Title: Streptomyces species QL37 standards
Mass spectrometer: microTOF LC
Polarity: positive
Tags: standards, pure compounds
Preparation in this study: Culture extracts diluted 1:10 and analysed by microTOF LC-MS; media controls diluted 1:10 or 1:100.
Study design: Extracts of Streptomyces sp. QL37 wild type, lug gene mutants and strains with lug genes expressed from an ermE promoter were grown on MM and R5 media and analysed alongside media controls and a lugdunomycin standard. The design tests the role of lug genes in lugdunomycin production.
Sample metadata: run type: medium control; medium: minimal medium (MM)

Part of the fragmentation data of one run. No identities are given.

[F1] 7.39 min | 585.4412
283.2877 1
311.2769 2
341.2198 1
345.2343 1
519.4968 1
541.4540 17
542.4562 8
543.4638 1
557.4352 1
558.4251 1
582.3641 2
582.8599 2
583.3650 2
585.4420 100

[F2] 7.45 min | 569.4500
282.2833 3
284.2896 6
285.2817 4
310.3124 2
311.3052 7
312.3231 5
515.3599 3
541.4492 3
567.4240 6
569.4490 100

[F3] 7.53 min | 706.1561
416.7927 13
467.3085 13
525.3389 10
679.4713 13
703.0333 12
703.4899 15
706.1512 100

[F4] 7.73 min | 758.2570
195.0029 5
491.3275 4
520.3611 4
540.3383 4
735.4647 5
736.4832 6
754.7391 5
755.2548 4
755.5018 4
755.6595 5
755.9989 5
756.1411 4
756.4960 23
758.2536 100

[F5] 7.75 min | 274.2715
230.2469 8
256.2621 17
274.2716 100

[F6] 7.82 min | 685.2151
297.1959 7
417.2657 5
531.6675 5
533.3442 5
563.5076 5
585.4945 10
669.0175 5
669.8585 6
670.4689 5
681.5015 4
682.4814 5
682.6502 6
683.4778 8
685.2151 100

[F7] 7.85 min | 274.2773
254.2601 6
256.2741 10
257.2708 3
272.1353 3
274.2776 100

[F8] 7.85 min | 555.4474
303.1550 2
311.2928 2
439.8436 1
441.8121 2
459.8181 1
495.8512 1
496.8770 2
553.3598 3
553.8832 2
555.4446 100

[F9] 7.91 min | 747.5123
351.7242 4
438.2946 4
511.3502 5
562.3823 5
584.8851 4
702.0384 4
743.1708 4
743.8415 10
744.6927 6
744.8539 80
745.1832 93
745.5237 77
745.8563 47
747.5089 100

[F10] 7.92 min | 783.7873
229.1456 3
534.3632 2
643.4347 3
746.5086 3
747.0208 3
747.5001 4
769.2823 3
771.5485 3
779.9262 4
780.2690 7
780.5313 4
780.7350 3
782.1902 3
783.7809 100

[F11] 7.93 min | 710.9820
93.0709 5
367.9111 5
444.2701 7
447.2978 5
577.9026 6
584.3766 5
648.9106 5
675.2795 5
694.6110 5
698.6650 6
706.7440 6
707.4727 6
707.6758 6
710.9838 100

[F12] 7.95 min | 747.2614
380.2516 4
437.8076 3
504.3398 3
663.4480 5
709.4120 4
733.1123 4
736.2045 3
743.8600 3
743.9994 5
744.1747 3
744.8605 75
745.1923 92
745.5273 65
747.2609 100
